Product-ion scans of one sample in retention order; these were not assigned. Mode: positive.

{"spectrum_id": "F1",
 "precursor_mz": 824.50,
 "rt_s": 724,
 "mz": [777.687, 809.387, 731.691, 811.401, 810.380, 815.652, 778.678, 801.422, 817.423, 818.349, 816.477, 815.345, 809.940, 819.443],
 "I": [1000, 697, 484, 293, 256, 228, 211, 208, 205, 195, 188, 177, 177, 172]}

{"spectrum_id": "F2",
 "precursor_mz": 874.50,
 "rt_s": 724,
 "mz": [577.518, 579.538, 852.367, 854.444, 870.705, 869.038, 867.530, 867.849, 864.339, 853.490, 866.469, 856.427, 871.388, 868.550],
 "I": [1000, 835, 642, 624, 516, 516, 501, 465, 464, 442, 425, 425, 408, 405]}

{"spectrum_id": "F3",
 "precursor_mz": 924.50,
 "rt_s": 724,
 "mz": [904.836, 906.845, 905.838, 605.550, 908.424, 905.474, 903.823, 607.567, 910.573, 904.376, 907.846, 902.830, 603.539, 916.437],
 "I": [1000, 758, 614, 579, 497, 456, 438, 376, 351, 339, 331, 302, 295, 274]}

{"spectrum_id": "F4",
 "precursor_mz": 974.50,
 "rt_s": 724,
 "mz": [953.959, 955.414, 954.090, 954.231, 972.578, 962.909, 965.530, 953.793, 954.384, 971.501, 959.950, 959.676, 954.778, 954.585],
 "I": [1000, 639, 639, 569, 545, 543, 500, 500, 486, 476, 459, 458, 440, 429]}

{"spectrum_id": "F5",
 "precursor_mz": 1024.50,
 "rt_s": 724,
 "mz": [1008.320, 1019.609, 1015.486, 1003.564, 1016.871, 1010.065, 1009.772, 1010.755, 274.090, 1022.394, 1020.574, 1019.464, 1016.570, 1021.845],
 "I": [1000, 580, 562, 544, 517, 501, 456, 452, 428, 427, 427, 426, 410, 394]}

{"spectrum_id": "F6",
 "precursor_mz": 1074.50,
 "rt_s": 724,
 "mz": [274.091, 366.140, 1061.544, 1060.485, 1059.565, 1054.221, 1060.410, 1072.926, 1071.558, 1058.660, 1070.513, 1072.584, 1062.011, 1070.879],
 "I": [1000, 788, 615, 601, 598, 594, 581, 537, 532, 482, 468, 450, 434, 432]}

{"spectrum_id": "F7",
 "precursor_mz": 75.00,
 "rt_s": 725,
 "mz": [59.049, 53.004, 61.039, 69.046, 53.038, 58.063, 60.050, 72.081, 70.066, 55.055, 72.048, 63.998, 65.036, 51.022],
 "I": [1000, 188, 157, 138, 115, 101, 89, 86, 78, 65, 37, 34, 23, 15]}

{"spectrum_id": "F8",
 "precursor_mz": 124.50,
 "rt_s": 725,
 "mz": [118.087, 58.066, 59.050, 65.038, 59.073, 73.065, 121.028, 91.055, 79.056, 72.082, 55.055, 77.038, 67.055, 120.083],
 "I": [1000, 675, 415, 380, 284, 263, 229, 210, 159, 147, 141, 137, 128, 121]}

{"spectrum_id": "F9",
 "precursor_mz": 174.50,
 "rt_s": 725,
 "mz": [149.023, 135.042, 73.064, 84.959, 153.082, 164.123, 151.111, 93.070, 133.065, 160.084, 121.096, 152.141, 107.073, 123.080],
 "I": [1000, 528, 380, 378, 353, 352, 328, 308, 307, 270, 262, 262, 256, 256]}

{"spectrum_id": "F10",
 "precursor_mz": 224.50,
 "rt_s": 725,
 "mz": [208.168, 180.174, 163.147, 181.159, 209.163, 205.158, 149.023, 55.053, 198.184, 81.068, 121.098, 83.084, 69.069, 95.083],
 "I": [1000, 714, 396, 272, 247, 242, 224, 219, 171, 169, 158, 155, 131, 119]}

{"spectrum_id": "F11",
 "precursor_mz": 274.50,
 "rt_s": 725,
 "mz": [149.023, 266.175, 150.026, 205.085, 226.183, 241.123, 267.177, 121.028, 244.197, 270.285, 155.085, 203.108, 207.121, 112.897],
 "I": [1000, 283, 128, 67, 47, 36, 36, 32, 31, 28, 25, 24, 23, 23]}

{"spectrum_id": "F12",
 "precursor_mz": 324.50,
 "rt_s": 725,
 "mz": [314.234, 315.137, 283.109, 255.113, 241.098, 85.029, 255.159, 315.237, 284.112, 316.138, 240.092, 212.099, 242.104, 213.106],
 "I": [1000, 728, 675, 454, 365, 266, 243, 236, 175, 159, 123, 94, 88, 84]}

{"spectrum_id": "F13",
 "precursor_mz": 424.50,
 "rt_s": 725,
 "mz": [402.289, 417.225, 414.298, 409.204, 410.207, 388.213, 401.154, 393.229, 413.203, 407.272, 149.024, 112.895, 215.135, 412.283],
 "I": [1000, 711, 660, 637, 566, 536, 472, 469, 461, 458, 448, 428, 422, 409]}

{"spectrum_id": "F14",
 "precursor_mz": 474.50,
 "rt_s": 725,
 "mz": [341.014, 226.178, 445.114, 244.189, 429.084, 221.083, 457.186, 369.122, 446.122, 343.011, 147.066, 453.222, 430.096, 342.016],
 "I": [1000, 791, 772, 622, 543, 408, 313, 300, 299, 294, 293, 275, 262, 245]}

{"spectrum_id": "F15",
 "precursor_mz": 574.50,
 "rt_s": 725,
 "mz": [551.215, 556.255, 355.269, 356.296, 567.211, 572.357, 557.399, 571.263, 553.224, 569.247, 554.347, 563.290, 559.216, 562.262],
 "I": [1000, 898, 724, 682, 666, 618, 555, 545, 537, 509, 501, 489, 489, 488]}

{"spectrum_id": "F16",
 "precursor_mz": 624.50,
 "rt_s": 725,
 "mz": [610.182, 611.185, 355.072, 612.178, 616.366, 414.301, 369.137, 606.310, 385.115, 617.366, 607.270, 601.268, 603.278, 432.309],
 "I": [1000, 592, 588, 588, 542, 419, 393, 383, 351, 333, 331, 293, 258, 252]}

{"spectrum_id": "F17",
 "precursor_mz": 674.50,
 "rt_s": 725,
 "mz": [653.326, 665.327, 660.408, 651.322, 664.291, 667.336, 669.332, 654.323, 657.237, 661.420, 668.350, 666.317, 650.329, 429.090],
 "I": [1000, 538, 531, 502, 485, 482, 426, 411, 402, 321, 269, 263, 227, 211]}

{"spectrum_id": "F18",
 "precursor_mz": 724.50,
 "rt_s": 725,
 "mz": [710.168, 721.323, 721.208, 711.328, 385.113, 701.373, 705.326, 710.374, 720.390, 714.400, 722.232, 703.330, 713.362, 707.338],
 "I": [1000, 945, 866, 830, 829, 775, 730, 715, 660, 655, 600, 560, 548, 543]}

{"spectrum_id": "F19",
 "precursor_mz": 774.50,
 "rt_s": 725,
 "mz": [731.692, 765.368, 766.378, 751.379, 758.219, 633.770, 755.368, 767.365, 759.229, 763.362, 761.231, 770.369, 771.453, 753.317],
 "I": [1000, 328, 168, 167, 161, 153, 128, 126, 126, 117, 111, 108, 90, 83]}

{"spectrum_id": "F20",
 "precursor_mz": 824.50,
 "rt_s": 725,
 "mz": [777.688, 809.395, 731.689, 810.402, 811.381, 808.482, 819.328, 822.488, 807.465, 804.390, 815.657, 807.338, 778.709, 821.346],
 "I": [1000, 982, 501, 380, 314, 237, 234, 214, 177, 161, 147, 146, 144, 137]}

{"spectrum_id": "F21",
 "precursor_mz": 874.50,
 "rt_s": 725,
 "mz": [838.497, 866.523, 867.482, 860.539, 867.417, 858.438, 868.352, 861.417, 853.408, 852.044, 865.450, 863.677, 871.504, 854.458],
 "I": [1000, 915, 898, 891, 810, 739, 721, 617, 613, 529, 510, 507, 492, 489]}

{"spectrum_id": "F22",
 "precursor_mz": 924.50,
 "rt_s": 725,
 "mz": [909.441, 911.486, 904.396, 918.798, 918.584, 913.424, 908.370, 912.542, 920.245, 911.823, 900.201, 914.540, 910.572, 918.417],
 "I": [1000, 892, 886, 778, 730, 720, 718, 696, 671, 670, 665, 613, 612, 611]}

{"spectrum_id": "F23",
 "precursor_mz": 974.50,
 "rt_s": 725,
 "mz": [953.796, 954.233, 972.524, 954.083, 959.813, 959.524, 960.085, 957.516, 959.668, 951.367, 954.631, 955.480, 972.112, 972.273],
 "I": [1000, 796, 732, 713, 658, 631, 591, 565, 550, 534, 493, 490, 442, 441]}

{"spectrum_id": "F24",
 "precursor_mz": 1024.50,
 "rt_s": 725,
 "mz": [1019.509, 1006.325, 1012.494, 1003.484, 1001.582, 1003.067, 1009.890, 1006.036, 1010.534, 1008.245, 1017.439, 1010.098, 1012.994, 1010.762],
 "I": [1000, 958, 934, 903, 897, 895, 838, 776, 721, 717, 695, 660, 659, 658]}

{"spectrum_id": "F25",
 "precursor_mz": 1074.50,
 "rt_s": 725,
 "mz": [274.093, 1063.562, 1061.485, 1072.910, 366.136, 657.240, 1070.615, 1050.652, 1059.833, 1052.906, 1057.188, 1052.500, 1061.213, 1059.571],
 "I": [1000, 682, 596, 516, 496, 472, 458, 455, 453, 451, 440, 428, 427, 427]}

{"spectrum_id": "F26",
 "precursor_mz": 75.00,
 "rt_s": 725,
 "mz": [59.050, 69.044, 53.002, 61.033, 60.046, 72.043, 56.049, 53.039, 57.060, 72.080, 60.081, 51.024, 73.065, 67.988],
 "I": [1000, 128, 126, 125, 96, 78, 69, 58, 52, 47, 38, 35, 32, 30]}

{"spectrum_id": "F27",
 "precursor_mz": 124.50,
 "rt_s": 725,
 "mz": [118.085, 58.064, 59.048, 73.064, 59.071, 65.037, 121.028, 69.068, 107.080, 114.089, 79.051, 91.054, 106.064, 122.098],
 "I": [1000, 575, 283, 256, 220, 194, 174, 149, 136, 135, 132, 130, 108, 102]}

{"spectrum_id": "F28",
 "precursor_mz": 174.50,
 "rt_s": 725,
 "mz": [149.020, 163.034, 135.044, 135.106, 158.095, 125.093, 107.048, 130.063, 161.095, 171.154, 73.063, 141.956, 142.990, 77.036],
 "I": [1000, 913, 875, 677, 599, 507, 466, 454, 453, 451, 440, 412, 411, 406]}

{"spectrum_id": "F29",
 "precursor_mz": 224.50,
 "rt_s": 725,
 "mz": [208.169, 180.174, 163.148, 209.166, 181.162, 198.185, 205.158, 55.054, 121.101, 149.021, 81.068, 95.084, 69.068, 83.084],
 "I": [1000, 625, 377, 315, 279, 212, 200, 159, 155, 142, 126, 113, 112, 108]}

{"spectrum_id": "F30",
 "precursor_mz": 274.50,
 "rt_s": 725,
 "mz": [149.024, 266.174, 205.087, 150.026, 267.176, 121.028, 270.290, 57.071, 201.045, 203.111, 183.113, 226.177, 145.101, 221.149],
 "I": [1000, 245, 74, 62, 43, 32, 28, 28, 27, 25, 24, 24, 20, 20]}

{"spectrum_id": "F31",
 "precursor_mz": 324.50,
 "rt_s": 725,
 "mz": [314.234, 283.108, 315.135, 255.112, 241.095, 85.027, 284.110, 316.138, 255.158, 315.234, 227.116, 302.234, 240.090, 269.130],
 "I": [1000, 745, 695, 465, 283, 218, 188, 187, 173, 168, 137, 112, 103, 84]}

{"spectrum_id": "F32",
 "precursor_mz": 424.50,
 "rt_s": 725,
 "mz": [414.299, 409.198, 412.284, 415.249, 411.188, 388.220, 402.281, 413.213, 413.285, 403.230, 185.120, 295.101, 401.109, 323.253],
 "I": [1000, 770, 708, 698, 569, 542, 525, 520, 455, 427, 390, 353, 348, 334]}

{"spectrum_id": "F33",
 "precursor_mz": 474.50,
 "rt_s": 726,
 "mz": [445.117, 341.017, 429.089, 244.189, 226.179, 469.209, 430.096, 446.122, 457.175, 221.083, 453.203, 464.281, 251.129, 459.176],
 "I": [1000, 868, 611, 579, 569, 463, 458, 444, 441, 433, 423, 420, 363, 355]}

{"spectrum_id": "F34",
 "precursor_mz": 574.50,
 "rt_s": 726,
 "mz": [563.272, 556.289, 557.393, 559.291, 572.348, 551.234, 373.277, 564.331, 555.311, 558.304, 356.294, 355.268, 561.249, 562.273],
 "I": [1000, 856, 790, 739, 732, 683, 663, 659, 635, 567, 549, 536, 534, 519]}

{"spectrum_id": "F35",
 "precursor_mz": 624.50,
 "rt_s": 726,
 "mz": [414.297, 610.176, 355.070, 616.368, 432.308, 415.301, 611.180, 607.291, 606.304, 385.113, 369.138, 612.177, 608.298, 385.314],
 "I": [1000, 715, 591, 579, 460, 394, 374, 342, 322, 300, 279, 276, 236, 231]}

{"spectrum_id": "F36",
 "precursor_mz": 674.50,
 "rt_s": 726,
 "mz": [653.325, 664.301, 667.340, 665.319, 660.410, 651.331, 668.345, 654.320, 661.420, 666.313, 652.320, 657.234, 669.351, 429.089],
 "I": [1000, 799, 675, 575, 541, 511, 361, 358, 301, 279, 257, 209, 206, 202]}

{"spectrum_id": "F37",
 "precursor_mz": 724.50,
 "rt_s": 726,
 "mz": [710.157, 721.211, 712.158, 711.340, 721.339, 705.329, 720.421, 707.378, 702.286, 703.404, 719.364, 709.346, 705.276, 701.388],
 "I": [1000, 705, 658, 651, 503, 486, 452, 447, 427, 406, 381, 379, 378, 367]}

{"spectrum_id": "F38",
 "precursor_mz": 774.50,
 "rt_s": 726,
 "mz": [731.689, 765.370, 758.207, 766.358, 767.369, 732.678, 751.319, 772.418, 765.257, 756.363, 771.358, 772.302, 764.480, 229.143],
 "I": [1000, 308, 180, 158, 152, 132, 125, 118, 112, 103, 95, 92, 92, 90]}

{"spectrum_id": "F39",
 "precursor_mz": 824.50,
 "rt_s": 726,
 "mz": [777.687, 809.384, 810.394, 731.688, 811.395, 778.697, 801.394, 815.396, 818.504, 800.725, 805.657, 822.453, 819.341, 817.433],
 "I": [1000, 910, 642, 587, 406, 343, 307, 277, 252, 240, 235, 222, 219, 187]}

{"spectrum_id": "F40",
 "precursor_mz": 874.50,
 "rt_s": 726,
 "mz": [853.413, 854.406, 862.429, 861.502, 869.412, 859.420, 871.384, 857.404, 855.414, 862.731, 854.665, 872.181, 856.542, 853.995],
 "I": [1000, 936, 807, 723, 682, 681, 663, 662, 638, 636, 549, 536, 530, 510]}

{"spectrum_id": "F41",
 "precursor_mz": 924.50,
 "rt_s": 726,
 "mz": [910.372, 921.754, 902.515, 904.444, 915.749, 912.500, 915.387, 910.529, 911.447, 918.222, 903.781, 916.508, 905.534, 921.518],
 "I": [1000, 776, 729, 688, 611, 574, 570, 553, 532, 532, 526, 513, 508, 493]}

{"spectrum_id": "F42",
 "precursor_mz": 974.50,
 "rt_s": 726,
 "mz": [953.811, 953.943, 954.085, 965.804, 963.512, 954.236, 957.648, 965.529, 954.532, 959.674, 959.945, 959.799, 957.370, 960.399],
 "I": [1000, 925, 886, 833, 774, 753, 732, 715, 712, 675, 659, 659, 654, 635]}

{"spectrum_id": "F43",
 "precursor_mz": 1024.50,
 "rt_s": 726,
 "mz": [1021.547, 1011.442, 1018.564, 1022.934, 1002.488, 1001.632, 657.238, 1010.442, 1005.480, 1019.215, 1001.952, 1010.529, 1004.480, 1013.060],
 "I": [1000, 938, 912, 857, 854, 849, 820, 799, 750, 695, 695, 668, 666, 644]}

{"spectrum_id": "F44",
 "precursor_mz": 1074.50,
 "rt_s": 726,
 "mz": [1072.601, 1064.592, 274.093, 1063.533, 1068.401, 657.232, 366.136, 1063.655, 1066.977, 1071.357, 1055.155, 1056.975, 1072.904, 1071.132],
 "I": [1000, 979, 957, 836, 823, 783, 748, 680, 661, 637, 636, 632, 617, 616]}

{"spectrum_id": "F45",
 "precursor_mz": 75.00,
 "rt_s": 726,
 "mz": [59.050, 53.003, 60.080, 61.029, 53.039, 69.045, 70.067, 56.051, 55.053, 65.038, 72.079, 60.053, 52.022, 58.031],
 "I": [1000, 188, 101, 101, 100, 82, 76, 75, 62, 55, 52, 48, 44, 41]}

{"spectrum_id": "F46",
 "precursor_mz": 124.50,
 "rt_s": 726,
 "mz": [118.085, 58.063, 73.064, 59.048, 65.037, 59.070, 121.027, 72.078, 67.051, 84.959, 121.068, 79.054, 122.095, 107.079],
 "I": [1000, 344, 212, 198, 182, 172, 132, 112, 94, 88, 86, 80, 77, 76]}

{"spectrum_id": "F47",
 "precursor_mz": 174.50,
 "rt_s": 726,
 "mz": [149.021, 135.044, 171.148, 150.025, 84.959, 135.104, 158.098, 133.099, 91.052, 139.053, 149.112, 117.062, 163.116, 162.109],
 "I": [1000, 688, 525, 415, 398, 373, 339, 336, 288, 284, 282, 282, 281, 280]}

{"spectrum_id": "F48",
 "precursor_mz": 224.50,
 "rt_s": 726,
 "mz": [208.170, 180.177, 181.160, 163.149, 209.167, 205.159, 149.025, 121.101, 55.054, 81.070, 198.187, 95.087, 185.120, 69.069],
 "I": [1000, 672, 404, 391, 274, 232, 216, 168, 165, 161, 156, 138, 134, 133]}

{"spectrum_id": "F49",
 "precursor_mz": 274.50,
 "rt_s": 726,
 "mz": [149.024, 266.175, 150.027, 205.088, 267.177, 121.027, 226.187, 270.282, 57.069, 201.048, 193.083, 177.076, 159.116, 133.096],
 "I": [1000, 309, 101, 56, 51, 39, 36, 31, 30, 28, 26, 24, 23, 23]}

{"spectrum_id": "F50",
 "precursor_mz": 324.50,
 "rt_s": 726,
 "mz": [314.231, 315.132, 283.106, 255.112, 85.027, 241.096, 255.155, 315.234, 284.108, 316.138, 227.115, 240.086, 212.094, 256.115],
 "I": [1000, 693, 639, 400, 315, 300, 170, 166, 145, 134, 122, 96, 86, 80]}

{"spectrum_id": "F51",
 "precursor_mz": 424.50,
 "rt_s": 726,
 "mz": [414.300, 409.192, 402.278, 410.132, 411.185, 403.302, 221.085, 339.263, 403.234, 415.298, 369.125, 149.023, 406.267, 414.206],
 "I": [1000, 542, 380, 357, 301, 264, 263, 258, 256, 252, 245, 231, 231, 226]}

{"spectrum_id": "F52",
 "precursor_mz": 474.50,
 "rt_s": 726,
 "mz": [445.122, 341.022, 226.182, 244.192, 429.094, 457.184, 447.124, 446.125, 251.129, 471.214, 430.092, 469.211, 209.118, 221.082],
 "I": [1000, 985, 806, 744, 704, 623, 583, 547, 476, 445, 417, 400, 397, 397]}

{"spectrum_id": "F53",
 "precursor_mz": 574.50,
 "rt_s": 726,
 "mz": [355.265, 563.302, 557.262, 564.371, 561.214, 356.291, 373.273, 553.211, 133.086, 486.269, 569.287, 553.250, 572.386, 565.359],
 "I": [1000, 872, 864, 763, 762, 736, 711, 700, 692, 659, 657, 649, 630, 599]}

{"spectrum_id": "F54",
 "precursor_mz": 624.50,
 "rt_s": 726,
 "mz": [414.297, 610.176, 432.309, 611.181, 355.066, 415.304, 607.288, 616.374, 450.319, 612.177, 613.173, 356.069, 606.304, 433.310],
 "I": [1000, 797, 614, 590, 480, 369, 353, 340, 330, 278, 237, 228, 222, 220]}

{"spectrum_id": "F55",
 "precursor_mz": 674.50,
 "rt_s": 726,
 "mz": [664.308, 665.310, 667.331, 660.413, 653.312, 666.341, 651.319, 661.423, 661.248, 654.320, 657.235, 652.339, 658.335, 669.277],
 "I": [1000, 662, 495, 395, 270, 204, 191, 183, 180, 164, 162, 155, 141, 130]}

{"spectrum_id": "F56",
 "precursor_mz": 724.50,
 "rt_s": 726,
 "mz": [712.170, 710.168, 721.328, 702.271, 701.380, 705.299, 722.366, 717.268, 708.361, 703.187, 711.163, 714.351, 711.346, 715.455],
 "I": [1000, 966, 938, 704, 667, 652, 625, 604, 601, 601, 586, 568, 550, 550]}

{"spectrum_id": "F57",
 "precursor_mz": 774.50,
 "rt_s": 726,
 "mz": [731.681, 767.357, 765.369, 756.417, 758.212, 633.759, 759.227, 732.678, 769.435, 752.455, 753.428, 769.684, 761.228, 771.431],
 "I": [1000, 246, 221, 202, 198, 156, 152, 150, 121, 119, 110, 106, 103, 100]}

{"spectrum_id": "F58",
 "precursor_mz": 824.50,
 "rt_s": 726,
 "mz": [777.691, 809.387, 731.684, 810.414, 803.403, 811.426, 807.323, 820.444, 810.204, 819.402, 802.435, 804.456, 814.373, 813.324],
 "I": [1000, 825, 574, 421, 299, 216, 203, 189, 182, 160, 152, 152, 147, 142]}

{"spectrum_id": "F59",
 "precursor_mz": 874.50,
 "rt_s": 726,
 "mz": [866.506, 853.440, 864.752, 864.459, 874.501, 872.955, 858.472, 868.818, 859.402, 870.534, 860.671, 853.706, 857.497, 856.407],
 "I": [1000, 851, 795, 770, 746, 742, 740, 717, 711, 684, 683, 679, 625, 625]}

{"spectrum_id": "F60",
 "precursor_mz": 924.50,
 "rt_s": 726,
 "mz": [918.419, 908.458, 909.259, 912.917, 913.454, 919.774, 907.353, 903.417, 907.543, 901.475, 900.570, 920.229, 904.536, 908.892],
 "I": [1000, 831, 714, 666, 665, 663, 661, 657, 637, 634, 633, 610, 605, 604]}

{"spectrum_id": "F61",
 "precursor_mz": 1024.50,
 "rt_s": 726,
 "mz": [1007.825, 1018.464, 1006.461, 1015.165, 1011.921, 1004.164, 1008.951, 1019.958, 1013.427, 1007.144, 1003.418, 1014.070, 1005.615, 1022.264],
 "I": [1000, 729, 688, 654, 650, 613, 612, 576, 574, 572, 571, 521, 517, 500]}

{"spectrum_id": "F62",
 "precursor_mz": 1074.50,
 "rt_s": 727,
 "mz": [274.091, 366.140, 657.232, 1063.594, 204.087, 1060.424, 1072.929, 1069.495, 1059.571, 1058.794, 1054.115, 1072.559, 1070.404, 1059.853],
 "I": [1000, 999, 875, 824, 747, 738, 660, 658, 619, 570, 550, 541, 538, 500]}

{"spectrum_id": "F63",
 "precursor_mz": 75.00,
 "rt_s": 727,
 "mz": [59.049, 53.003, 69.046, 58.067, 60.050, 68.049, 60.080, 61.039, 51.018, 73.068, 70.066, 72.084, 67.058, 65.036],
 "I": [1000, 245, 209, 196, 184, 121, 109, 86, 64, 57, 43, 38, 36, 36]}

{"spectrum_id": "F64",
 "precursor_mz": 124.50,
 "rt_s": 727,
 "mz": [118.086, 58.066, 59.049, 73.062, 65.041, 59.073, 79.053, 72.080, 91.055, 119.091, 122.096, 109.011, 108.083, 93.061],
 "I": [1000, 509, 299, 223, 148, 138, 137, 136, 130, 128, 112, 106, 106, 98]}

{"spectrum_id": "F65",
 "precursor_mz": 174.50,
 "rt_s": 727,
 "mz": [149.024, 135.045, 73.063, 163.040, 133.067, 162.112, 105.068, 170.096, 135.101, 141.075, 163.143, 84.960, 145.103, 121.031],
 "I": [1000, 688, 453, 441, 439, 404, 399, 381, 369, 367, 350, 342, 341, 330]}

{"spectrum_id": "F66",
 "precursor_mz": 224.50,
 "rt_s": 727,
 "mz": [208.169, 180.174, 163.146, 209.167, 181.160, 205.157, 149.022, 121.099, 55.053, 83.085, 81.068, 95.084, 198.184, 97.099],
 "I": [1000, 655, 382, 297, 295, 247, 223, 212, 210, 198, 187, 183, 172, 165]}

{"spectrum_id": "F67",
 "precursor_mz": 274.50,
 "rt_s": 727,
 "mz": [149.022, 266.171, 150.025, 205.086, 267.174, 121.027, 226.176, 161.096, 206.090, 201.048, 57.068, 219.163, 255.172, 252.140],
 "I": [1000, 209, 107, 60, 55, 39, 39, 27, 23, 23, 23, 23, 21, 21]}

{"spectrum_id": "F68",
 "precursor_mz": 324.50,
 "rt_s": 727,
 "mz": [314.230, 315.131, 283.106, 255.111, 85.027, 241.096, 315.238, 255.157, 240.087, 316.136, 284.110, 227.117, 299.138, 212.096],
 "I": [1000, 742, 574, 502, 327, 283, 193, 172, 162, 153, 126, 123, 109, 107]}

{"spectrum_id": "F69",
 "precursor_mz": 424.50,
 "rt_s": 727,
 "mz": [414.301, 402.287, 410.199, 409.200, 417.206, 401.123, 388.222, 415.255, 112.897, 411.193, 386.203, 413.196, 321.261, 415.156],
 "I": [1000, 631, 567, 565, 531, 477, 458, 416, 392, 358, 346, 333, 306, 305]}

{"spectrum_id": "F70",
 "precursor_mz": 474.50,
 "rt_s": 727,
 "mz": [341.022, 445.124, 226.181, 244.192, 429.092, 457.194, 209.116, 251.127, 221.084, 446.128, 459.202, 342.020, 147.067, 369.127],
 "I": [1000, 825, 558, 419, 410, 360, 352, 348, 332, 325, 312, 268, 258, 244]}

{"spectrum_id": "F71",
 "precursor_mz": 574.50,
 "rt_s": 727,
 "mz": [551.254, 557.387, 373.280, 569.303, 552.259, 563.295, 569.237, 553.257, 356.282, 355.259, 572.355, 555.247, 133.086, 563.236],
 "I": [1000, 458, 403, 401, 396, 365, 348, 327, 317, 317, 288, 276, 271, 260]}

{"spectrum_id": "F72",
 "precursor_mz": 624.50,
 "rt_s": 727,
 "mz": [414.302, 432.309, 415.304, 450.321, 610.182, 611.188, 616.379, 355.071, 607.293, 612.190, 433.315, 601.266, 606.314, 605.271],
 "I": [1000, 562, 510, 381, 371, 326, 313, 271, 189, 179, 178, 171, 170, 150]}

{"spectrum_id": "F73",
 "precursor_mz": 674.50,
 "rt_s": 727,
 "mz": [664.312, 665.312, 667.331, 660.415, 653.341, 666.313, 651.341, 488.277, 669.318, 657.238, 650.344, 625.389, 657.339, 668.350],
 "I": [1000, 644, 266, 242, 220, 215, 162, 120, 89, 84, 80, 70, 68, 67]}

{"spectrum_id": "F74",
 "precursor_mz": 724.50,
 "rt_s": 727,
 "mz": [710.160, 702.280, 712.173, 709.387, 711.169, 721.213, 721.325, 703.208, 703.293, 704.448, 713.335, 714.157, 705.311, 385.117],
 "I": [1000, 570, 540, 415, 403, 399, 357, 331, 326, 318, 314, 307, 299, 296]}

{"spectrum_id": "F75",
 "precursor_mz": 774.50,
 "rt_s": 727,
 "mz": [731.684, 765.360, 761.404, 759.232, 753.397, 758.207, 760.222, 766.369, 633.760, 772.466, 750.128, 732.688, 769.353, 761.231],
 "I": [1000, 256, 179, 171, 163, 160, 150, 139, 130, 118, 113, 111, 110, 109]}

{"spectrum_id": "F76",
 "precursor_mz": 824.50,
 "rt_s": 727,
 "mz": [777.691, 809.394, 731.675, 811.385, 810.368, 810.456, 551.494, 812.407, 820.477, 815.450, 813.331, 819.335, 803.287, 821.324],
 "I": [1000, 797, 401, 349, 295, 242, 226, 195, 189, 182, 174, 167, 166, 148]}

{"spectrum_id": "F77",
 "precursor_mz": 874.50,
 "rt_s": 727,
 "mz": [853.411, 854.415, 865.367, 871.174, 867.550, 861.476, 872.740, 863.965, 842.427, 851.450, 868.470, 863.710, 851.395, 854.227],
 "I": [1000, 616, 323, 309, 285, 284, 263, 240, 229, 215, 210, 209, 208, 202]}

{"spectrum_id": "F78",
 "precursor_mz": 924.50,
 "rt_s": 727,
 "mz": [915.440, 910.564, 902.427, 921.569, 906.428, 919.048, 901.956, 905.573, 905.381, 916.389, 901.793, 918.398, 916.200, 912.571],
 "I": [1000, 992, 751, 716, 707, 689, 683, 660, 636, 616, 608, 594, 593, 591]}

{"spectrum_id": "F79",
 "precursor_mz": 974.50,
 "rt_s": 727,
 "mz": [953.809, 953.951, 954.245, 971.419, 959.801, 953.668, 959.638, 959.948, 970.491, 954.093, 954.371, 951.394, 960.235, 957.521],
 "I": [1000, 999, 937, 878, 858, 854, 854, 835, 775, 771, 751, 745, 708, 622]}

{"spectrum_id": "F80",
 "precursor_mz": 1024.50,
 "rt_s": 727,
 "mz": [1020.556, 1017.484, 1019.695, 1013.506, 274.092, 366.142, 1008.551, 1019.533, 1003.448, 1015.506, 1008.026, 948.554, 1014.487, 1018.459],
 "I": [1000, 899, 873, 846, 802, 772, 768, 768, 740, 692, 687, 645, 640, 617]}

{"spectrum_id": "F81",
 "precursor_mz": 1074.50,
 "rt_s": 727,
 "mz": [657.236, 366.138, 274.091, 1067.817, 1054.061, 1060.663, 204.087, 1066.062, 1070.569, 1065.762, 1055.228, 1066.308, 1062.985, 1069.839],
 "I": [1000, 983, 749, 734, 614, 549, 542, 532, 532, 499, 468, 450, 449, 432]}

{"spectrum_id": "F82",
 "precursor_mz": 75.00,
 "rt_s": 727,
 "mz": [59.047, 69.042, 53.000, 70.061, 61.028, 53.038, 60.079, 72.077, 55.053, 51.022, 72.043, 73.062, 50.015, 65.038],
 "I": [1000, 329, 173, 165, 143, 104, 100, 86, 72, 63, 57, 52, 48, 22]}

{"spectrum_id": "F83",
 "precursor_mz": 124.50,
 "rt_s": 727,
 "mz": [118.086, 58.066, 65.039, 121.029, 93.059, 59.074, 59.049, 84.959, 91.053, 57.070, 77.039, 119.086, 122.097, 73.064],
 "I": [1000, 969, 367, 282, 267, 266, 261, 246, 245, 242, 200, 194, 175, 169]}

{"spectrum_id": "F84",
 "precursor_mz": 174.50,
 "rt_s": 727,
 "mz": [149.026, 170.094, 163.042, 162.109, 84.961, 135.044, 151.112, 161.093, 79.058, 73.066, 131.088, 163.075, 93.068, 142.996],
 "I": [1000, 817, 674, 585, 538, 535, 521, 512, 458, 452, 436, 429, 422, 402]}

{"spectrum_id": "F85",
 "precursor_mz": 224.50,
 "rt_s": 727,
 "mz": [208.170, 180.174, 163.148, 209.164, 205.157, 181.161, 149.023, 198.184, 81.069, 55.054, 69.070, 83.085, 95.085, 121.100],
 "I": [1000, 609, 393, 344, 275, 239, 183, 182, 176, 175, 159, 155, 149, 144]}

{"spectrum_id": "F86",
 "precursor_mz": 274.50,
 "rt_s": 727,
 "mz": [149.021, 266.172, 150.024, 205.082, 267.174, 121.026, 257.222, 258.218, 57.069, 257.173, 271.141, 244.188, 133.095, 221.115],
 "I": [1000, 274, 124, 67, 59, 36, 34, 25, 24, 23, 22, 21, 21, 20]}

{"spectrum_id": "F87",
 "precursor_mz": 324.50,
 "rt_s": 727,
 "mz": [314.232, 315.135, 283.108, 255.113, 85.027, 227.119, 241.096, 316.139, 315.237, 297.129, 299.136, 255.155, 256.118, 269.130],
 "I": [1000, 765, 574, 527, 248, 204, 196, 177, 154, 154, 139, 136, 131, 122]}

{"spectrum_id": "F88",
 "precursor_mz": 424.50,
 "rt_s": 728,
 "mz": [409.188, 414.299, 411.218, 412.287, 402.282, 401.116, 415.308, 413.270, 112.896, 185.121, 195.122, 405.143, 405.230, 417.197],
 "I": [1000, 924, 885, 884, 525, 478, 414, 365, 359, 333, 332, 326, 325, 307]}

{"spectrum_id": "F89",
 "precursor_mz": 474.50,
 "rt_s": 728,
 "mz": [445.114, 226.177, 429.087, 446.125, 341.016, 251.126, 244.190, 459.185, 457.189, 209.116, 458.195, 369.124, 430.092, 462.148],
 "I": [1000, 683, 598, 587, 564, 511, 460, 448, 402, 347, 339, 321, 309, 303]}

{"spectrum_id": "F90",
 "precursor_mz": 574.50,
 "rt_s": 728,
 "mz": [551.252, 563.297, 569.276, 557.253, 559.285, 571.280, 373.273, 315.132, 553.274, 558.348, 289.206, 552.268, 356.277, 561.348],
 "I": [1000, 471, 444, 431, 413, 390, 353, 352, 339, 320, 311, 310, 301, 294]}

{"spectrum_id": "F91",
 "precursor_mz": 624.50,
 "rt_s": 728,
 "mz": [414.301, 432.311, 610.182, 415.303, 450.324, 355.068, 611.188, 433.317, 608.345, 590.338, 616.386, 612.190, 451.326, 356.075],
 "I": [1000, 593, 391, 374, 364, 299, 265, 202, 188, 166, 159, 159, 121, 101]}

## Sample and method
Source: Homo sapiens
Mass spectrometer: TripleTOF 5600+
Study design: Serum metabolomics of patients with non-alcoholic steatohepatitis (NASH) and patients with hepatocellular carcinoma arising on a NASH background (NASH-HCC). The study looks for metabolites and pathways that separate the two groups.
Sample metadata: clinical group: NASH with hepatocellular carcinoma; material: serum; method: SWATH positive mode
Dataset: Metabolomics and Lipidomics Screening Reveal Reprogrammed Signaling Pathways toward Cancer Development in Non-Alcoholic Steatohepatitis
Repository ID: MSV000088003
